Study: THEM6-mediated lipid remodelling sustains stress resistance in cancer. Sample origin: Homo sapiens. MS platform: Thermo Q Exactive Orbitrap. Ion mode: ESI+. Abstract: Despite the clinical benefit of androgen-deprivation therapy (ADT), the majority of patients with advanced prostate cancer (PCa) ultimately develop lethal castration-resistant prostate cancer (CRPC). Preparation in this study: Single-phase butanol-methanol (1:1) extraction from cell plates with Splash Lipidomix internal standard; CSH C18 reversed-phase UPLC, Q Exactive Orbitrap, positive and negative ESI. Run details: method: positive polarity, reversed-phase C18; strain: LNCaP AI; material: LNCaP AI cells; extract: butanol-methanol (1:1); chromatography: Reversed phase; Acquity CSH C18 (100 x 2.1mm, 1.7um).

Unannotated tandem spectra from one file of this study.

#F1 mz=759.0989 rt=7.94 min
m/z 184.073, 1000; 185.077, 44; 86.096, 22.

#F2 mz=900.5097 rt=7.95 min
m/z 780.549, 1000; 597.487, 762; 721.479, 457; 146.982, 431; 86.096, 104; 575.509, 93; 345.415, 60; 510.502, 57; 301.707, 51; 280.266, 48.

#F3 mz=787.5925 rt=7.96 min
m/z 184.073, 1000; 185.077, 380; 603.534, 325; 186.078, 236; 787.596, 24.

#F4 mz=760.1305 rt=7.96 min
m/z 184.073, 1000; 185.077, 162; 86.096, 23; 186.078, 21.

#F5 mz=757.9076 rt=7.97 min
m/z 184.073, 1000.

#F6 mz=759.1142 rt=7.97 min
m/z 184.073, 1000; 185.077, 47; 86.096, 21.

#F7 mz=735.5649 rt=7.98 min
m/z 184.073, 1000; 185.077, 341; 186.078, 237; 535.239, 26; 187.080, 23; 498.790, 21.

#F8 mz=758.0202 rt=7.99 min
m/z 184.073, 1000.

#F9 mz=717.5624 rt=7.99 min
m/z 184.074, 1000; 576.507, 156.

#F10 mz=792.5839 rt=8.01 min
m/z 184.073, 1000.

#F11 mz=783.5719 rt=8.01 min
m/z 184.073, 1000; 86.096, 21.

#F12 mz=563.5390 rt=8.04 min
m/z 57.070, 1000; 83.086, 845; 97.101, 752; 191.179, 550; 141.822, 436.

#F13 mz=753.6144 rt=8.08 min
m/z 184.073, 1000; 753.609, 31; 86.096, 23.

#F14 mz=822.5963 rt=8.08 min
m/z 184.073, 1000; 86.096, 51; 561.572, 43; 524.685, 40; 143.096, 38; 81.087, 34; 192.171, 32.

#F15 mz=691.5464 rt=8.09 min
m/z 550.492, 1000; 184.074, 484; 314.277, 118; 313.274, 100; 549.488, 75; 185.077, 65; 81.070, 53; 95.086, 40; 83.086, 38; 121.101, 36.

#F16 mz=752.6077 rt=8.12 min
m/z 184.073, 1000.

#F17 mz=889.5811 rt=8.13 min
m/z 629.545, 1000; 184.074, 629; 652.984, 189; 158.826, 187; 567.550, 181; 607.722, 172; 223.847, 159; 90.869, 122.

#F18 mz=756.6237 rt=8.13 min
m/z 184.073, 1000; 185.077, 282; 186.078, 196; 86.096, 20.

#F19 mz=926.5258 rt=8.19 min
m/z 806.563, 1000; 146.982, 413; 299.830, 271; 115.001, 269; 219.017, 263; 244.962, 260; 148.003, 253; 243.179, 236.

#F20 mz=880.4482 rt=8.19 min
m/z 760.490, 1000; 91.367, 353; 711.648, 118; 164.369, 107; 176.400, 101; 79.669, 97; 94.791, 96; 89.541, 95; 63.672, 89.

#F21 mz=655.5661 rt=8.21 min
m/z 655.563, 1000; 81.070, 300; 364.707, 205; 165.885, 183; 457.972, 180; 109.101, 175; 206.009, 143; 188.104, 142.

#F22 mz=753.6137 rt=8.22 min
m/z 184.073, 1000; 753.614, 29; 86.097, 20.

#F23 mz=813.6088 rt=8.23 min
m/z 184.074, 1000; 185.077, 318; 186.077, 205; 629.550, 85; 813.604, 21; 325.992, 21.

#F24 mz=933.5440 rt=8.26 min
m/z 286.990, 1000; 933.543, 605; 656.570, 52; 596.247, 35; 229.920, 32; 289.961, 30; 364.918, 30; 66.918, 25.

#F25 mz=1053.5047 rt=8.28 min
m/z 933.555, 1000; 286.989, 834; 291.127, 114; 131.861, 112; 202.016, 109; 188.241, 106; 183.206, 102.

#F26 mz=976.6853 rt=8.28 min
m/z 88.112, 1000; 410.188, 50; 329.313, 50; 145.938, 45.

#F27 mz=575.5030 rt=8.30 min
m/z 575.503, 1000; 109.101, 220; 527.013, 194; 95.085, 166; 279.789, 166; 81.070, 164; 283.181, 147; 83.086, 140.

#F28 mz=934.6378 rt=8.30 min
m/z 629.551, 1000; 341.306, 494; 286.990, 304; 607.272, 31; 95.086, 30; 107.085, 28; 97.101, 28.

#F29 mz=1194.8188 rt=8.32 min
m/z 563.227, 1000; 675.350, 658; 731.421, 467; 619.293, 460; 729.292, 391; 785.350, 124; 219.174, 112; 899.581, 86; 787.472, 86; 843.529, 79.

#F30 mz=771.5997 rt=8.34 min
m/z 184.073, 1000; 185.077, 128; 186.078, 95.

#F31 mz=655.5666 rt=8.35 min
m/z 655.564, 1000; 81.070, 242; 109.101, 208; 466.396, 140; 121.101, 137; 327.704, 135; 107.086, 130; 133.102, 127.

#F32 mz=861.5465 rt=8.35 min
m/z 283.019, 1000; 184.074, 448; 579.535, 123; 185.077, 35; 367.207, 26; 382.291, 24; 653.700, 24; 833.943, 22; 189.873, 21; 147.031, 21.

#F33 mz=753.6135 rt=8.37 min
m/z 184.074, 1000; 753.608, 31.

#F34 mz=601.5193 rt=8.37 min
m/z 601.515, 1000; 89.060, 363; 133.086, 264; 401.416, 192; 238.087, 175; 530.906, 169; 574.457, 168; 484.573, 168; 554.037, 157; 255.318, 150.

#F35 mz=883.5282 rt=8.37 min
m/z 286.991, 1000; 606.550, 633; 883.527, 467; 695.574, 203; 637.062, 196; 381.025, 180; 205.061, 169; 500.949, 161; 97.039, 157; 159.175, 151.

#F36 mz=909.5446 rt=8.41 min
m/z 286.990, 1000; 909.548, 498; 551.242, 63; 514.068, 46; 374.769, 45; 201.852, 44; 181.981, 43.

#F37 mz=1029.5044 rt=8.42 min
m/z 909.543, 1000; 286.989, 657; 1026.464, 121; 498.038, 91.

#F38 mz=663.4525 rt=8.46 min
m/z 495.267, 1000; 551.325, 651; 607.390, 484; 383.132, 131; 287.320, 131; 412.687, 129; 51.987, 121; 151.943, 118; 205.925, 114; 90.904, 111.

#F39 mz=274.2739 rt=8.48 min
m/z 274.274, 1000; 246.015, 12; 231.289, 11; 71.295, 11.

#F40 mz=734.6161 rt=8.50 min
m/z 184.074, 1000; 185.077, 63; 186.078, 46; 86.097, 25.

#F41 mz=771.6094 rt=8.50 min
m/z 184.074, 1000; 185.077, 105; 771.603, 26.

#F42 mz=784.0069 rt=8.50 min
m/z 184.073, 1000; 86.096, 20.

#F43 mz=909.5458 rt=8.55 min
m/z 286.990, 1000; 632.566, 625; 909.535, 531; 379.233, 131; 694.169, 114; 513.858, 113; 198.083, 111; 160.115, 101; 218.239, 97; 187.229, 91.

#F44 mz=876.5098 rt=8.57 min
m/z 756.550, 1000; 697.474, 930; 146.982, 718; 573.485, 306; 86.096, 247; 267.084, 198; 98.889, 187; 91.969, 175; 62.079, 164.

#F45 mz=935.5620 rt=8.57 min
m/z 286.990, 1000; 935.563, 768; 823.354, 76; 734.417, 71; 473.711, 69; 822.687, 69; 535.833, 63; 75.910, 62; 139.946, 60; 150.054, 59.

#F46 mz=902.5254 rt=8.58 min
m/z 782.569, 1000; 146.982, 609; 723.492, 427; 599.499, 203; 86.097, 146; 695.994, 102; 252.863, 82; 140.926, 77; 109.926, 76.

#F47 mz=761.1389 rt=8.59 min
m/z 184.073, 1000; 185.077, 51; 86.096, 21.

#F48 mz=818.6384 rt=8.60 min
m/z 184.074, 1000; 760.587, 72.

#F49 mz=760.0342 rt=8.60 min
m/z 184.073, 1000.

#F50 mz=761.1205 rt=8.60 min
m/z 184.073, 1000; 185.077, 52; 86.096, 23.

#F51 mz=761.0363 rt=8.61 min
m/z 184.073, 1000; 185.077, 31; 86.096, 22.

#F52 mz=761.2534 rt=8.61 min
m/z 184.073, 1000; 185.077, 66; 86.096, 21.

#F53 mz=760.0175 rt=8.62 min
m/z 184.073, 1000.

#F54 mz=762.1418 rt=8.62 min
m/z 184.073, 1000; 185.077, 162; 86.096, 24; 186.078, 21.

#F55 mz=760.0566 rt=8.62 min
m/z 184.073, 1000.

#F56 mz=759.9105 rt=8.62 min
m/z 184.073, 1000.

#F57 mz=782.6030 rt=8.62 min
m/z 146.982, 1000; 599.502, 836; 723.494, 478; 184.074, 353; 577.520, 308; 86.097, 298; 467.254, 25; 600.503, 21.

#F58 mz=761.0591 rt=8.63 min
m/z 184.073, 1000; 185.077, 28; 86.096, 23.

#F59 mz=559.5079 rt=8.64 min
m/z 95.086, 1000; 279.269, 926; 81.070, 887; 88.008, 752; 242.857, 688; 69.070, 617; 208.945, 560.

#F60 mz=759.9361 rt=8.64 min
m/z 184.073, 1000; 86.096, 20.

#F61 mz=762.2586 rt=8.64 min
m/z 184.073, 1000; 185.077, 170; 186.078, 28; 86.096, 24.

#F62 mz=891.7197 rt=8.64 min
m/z 184.074, 1000; 631.567, 805; 760.583, 118; 632.566, 104; 95.086, 84; 97.101, 36; 81.070, 35; 109.102, 33; 341.307, 27; 123.117, 27.

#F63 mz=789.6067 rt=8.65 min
m/z 184.074, 1000; 605.551, 841; 185.077, 375; 186.078, 249; 95.086, 50; 265.254, 50; 81.070, 49; 97.101, 44; 71.086, 41; 83.086, 39.

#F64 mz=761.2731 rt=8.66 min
m/z 184.073, 1000; 185.077, 62; 86.096, 23.

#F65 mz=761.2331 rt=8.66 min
m/z 184.073, 1000; 185.077, 65; 86.096, 22.

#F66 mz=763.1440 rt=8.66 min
m/z 184.073, 1000; 185.077, 271; 186.078, 132; 86.096, 24.

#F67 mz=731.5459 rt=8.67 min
m/z 184.074, 1000; 590.525, 161.

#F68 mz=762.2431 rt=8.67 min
m/z 184.073, 1000; 185.077, 167; 186.078, 32; 86.096, 21.

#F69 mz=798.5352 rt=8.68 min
m/z 184.073, 1000; 162.956, 44; 86.096, 29.

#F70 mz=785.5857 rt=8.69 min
m/z 184.073, 1000; 86.096, 24.

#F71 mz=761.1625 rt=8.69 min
m/z 184.074, 1000; 185.077, 51; 86.097, 21.

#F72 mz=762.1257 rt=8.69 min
m/z 184.074, 1000; 185.077, 160; 186.078, 26; 86.097, 24.

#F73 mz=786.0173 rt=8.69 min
m/z 184.073, 1000; 86.096, 22.

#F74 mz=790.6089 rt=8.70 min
m/z 605.551, 1000; 184.073, 102; 265.253, 60; 95.086, 54; 185.077, 51; 97.101, 48; 186.078, 48; 109.101, 45; 606.555, 44; 83.086, 39.

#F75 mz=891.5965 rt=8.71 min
m/z 631.566, 1000; 184.073, 509; 760.580, 50; 95.085, 47; 71.086, 46; 109.101, 39; 341.304, 37; 81.070, 32; 97.101, 32; 667.265, 28.

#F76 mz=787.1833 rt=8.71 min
m/z 184.073, 1000; 185.077, 48; 86.096, 24.

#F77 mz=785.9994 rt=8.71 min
m/z 184.073, 1000.

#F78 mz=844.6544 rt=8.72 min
m/z 184.073, 1000; 786.610, 85.

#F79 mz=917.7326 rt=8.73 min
m/z 184.073, 1000; 786.590, 197; 476.083, 56; 305.130, 44; 87.984, 43; 71.907, 34; 226.058, 33; 71.051, 31.

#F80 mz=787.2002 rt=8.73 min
m/z 184.074, 1000; 185.077, 51; 86.097, 26.

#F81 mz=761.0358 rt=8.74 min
m/z 184.073, 1000; 185.077, 39; 86.096, 23.

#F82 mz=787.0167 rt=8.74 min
m/z 184.073, 1000; 185.077, 37; 86.096, 22.

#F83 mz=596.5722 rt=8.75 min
m/z 59.061, 1000; 526.678, 54; 433.752, 50; 370.838, 41; 83.866, 40; 302.700, 40; 64.943, 35.

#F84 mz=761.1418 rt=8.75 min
m/z 184.073, 1000; 185.077, 48; 86.096, 22.

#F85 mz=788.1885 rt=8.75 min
m/z 184.073, 1000; 185.077, 162; 186.078, 26; 86.096, 22.

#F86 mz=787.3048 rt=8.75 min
m/z 184.073, 1000; 185.077, 68; 86.096, 23.

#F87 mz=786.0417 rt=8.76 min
m/z 184.073, 1000.

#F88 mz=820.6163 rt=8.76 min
m/z 184.074, 1000; 820.627, 23; 423.233, 21.

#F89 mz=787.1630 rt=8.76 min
m/z 184.073, 1000; 185.077, 54; 86.096, 22.

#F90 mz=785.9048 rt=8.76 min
m/z 184.073, 1000; 86.096, 23.

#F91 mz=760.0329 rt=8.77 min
m/z 184.073, 1000.

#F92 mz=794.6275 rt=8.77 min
m/z 184.073, 1000; 653.551, 154; 86.097, 23.

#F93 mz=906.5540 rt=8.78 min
m/z 808.584, 1000; 625.516, 813; 749.514, 714; 146.982, 417; 86.096, 145; 759.370, 113; 85.923, 104; 672.990, 103; 104.972, 96.

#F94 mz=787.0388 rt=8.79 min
m/z 184.073, 1000; 185.077, 42.

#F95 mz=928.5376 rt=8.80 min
m/z 808.585, 1000; 625.518, 813; 749.508, 584; 146.982, 351; 86.096, 204; 603.532, 74; 398.366, 70; 109.086, 55; 163.834, 54; 174.919, 53.

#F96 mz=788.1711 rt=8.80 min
m/z 184.073, 1000; 185.077, 154; 86.096, 25; 186.078, 24.

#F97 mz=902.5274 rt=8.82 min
m/z 782.564, 1000; 723.489, 638; 146.982, 286; 599.498, 281; 128.976, 152; 484.038, 143; 291.003, 136; 261.924, 132.

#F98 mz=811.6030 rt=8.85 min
m/z 184.073, 1000; 185.077, 66; 86.097, 22.

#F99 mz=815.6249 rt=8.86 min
m/z 184.073, 1000; 185.077, 327; 186.078, 200; 631.565, 68; 815.616, 34; 86.096, 29.

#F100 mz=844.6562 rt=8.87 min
m/z 184.074, 1000; 786.595, 87; 659.590, 83; 703.563, 38; 803.492, 26; 452.063, 23; 86.097, 22; 428.034, 21; 524.513, 21.

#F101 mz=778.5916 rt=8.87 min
m/z 116.143, 1000; 184.074, 83; 74.097, 44; 525.966, 26; 280.226, 26; 539.361, 26; 521.918, 25; 185.078, 24; 388.290, 22; 139.086, 22.

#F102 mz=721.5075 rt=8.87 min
m/z 184.073, 1000; 580.529, 712; 59.061, 540; 579.526, 290; 578.524, 189; 185.077, 100; 95.086, 41; 57.070, 40; 240.241, 38; 81.070, 35.

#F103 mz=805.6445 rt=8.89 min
m/z 577.519, 1000; 88.112, 418; 761.063, 96; 550.698, 94; 388.231, 86; 403.825, 80; 370.669, 78; 435.455, 78.

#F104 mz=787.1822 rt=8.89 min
m/z 184.073, 1000; 185.077, 47; 86.096, 22.

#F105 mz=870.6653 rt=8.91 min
m/z 184.073, 1000; 468.182, 83; 409.735, 79; 264.329, 74; 596.581, 74; 631.861, 71; 597.123, 65; 240.980, 59; 70.965, 57; 62.005, 53.

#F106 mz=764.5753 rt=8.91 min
m/z 102.128, 1000; 184.073, 429; 185.077, 71; 186.078, 61; 387.287, 47; 60.081, 20.

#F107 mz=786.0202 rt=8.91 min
m/z 184.073, 1000; 86.096, 21.

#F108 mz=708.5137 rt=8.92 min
m/z 607.389, 1000; 551.328, 671; 495.264, 452; 663.453, 415; 317.258, 91; 208.825, 80; 83.904, 68.

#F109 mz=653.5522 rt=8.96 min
m/z 653.547, 1000; 367.322, 483; 147.942, 270; 81.070, 243.

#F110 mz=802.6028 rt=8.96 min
m/z 603.533, 1000; 59.061, 924; 184.074, 206; 439.678, 127; 367.392, 126; 175.819, 100; 221.171, 95; 65.030, 76; 62.915, 73.

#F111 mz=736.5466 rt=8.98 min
m/z 74.097, 1000; 262.253, 292; 184.073, 274; 185.077, 67; 398.171, 57; 280.705, 53; 186.077, 52; 154.875, 47; 466.118, 46; 51.993, 46.

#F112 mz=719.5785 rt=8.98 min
m/z 184.073, 1000; 578.523, 318; 185.077, 144; 577.519, 34; 719.580, 30.

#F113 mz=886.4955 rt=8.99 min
m/z 788.519, 1000; 473.871, 60; 86.913, 44; 64.892, 38.

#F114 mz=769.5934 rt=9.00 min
m/z 184.073, 1000; 628.538, 588; 341.305, 217; 342.308, 194; 627.534, 50; 95.085, 42; 185.078, 38; 203.179, 37; 81.070, 32; 119.086, 29.

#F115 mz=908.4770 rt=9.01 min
m/z 788.514, 1000; 658.723, 58; 226.208, 49; 196.935, 43; 237.803, 41.

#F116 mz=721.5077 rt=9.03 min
m/z 59.061, 1000; 184.073, 368; 185.077, 107; 186.078, 58; 580.529, 21.

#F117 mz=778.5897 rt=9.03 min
m/z 116.143, 1000; 184.074, 287; 185.077, 32; 74.097, 21.

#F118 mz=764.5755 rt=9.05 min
m/z 102.128, 1000; 184.074, 41.
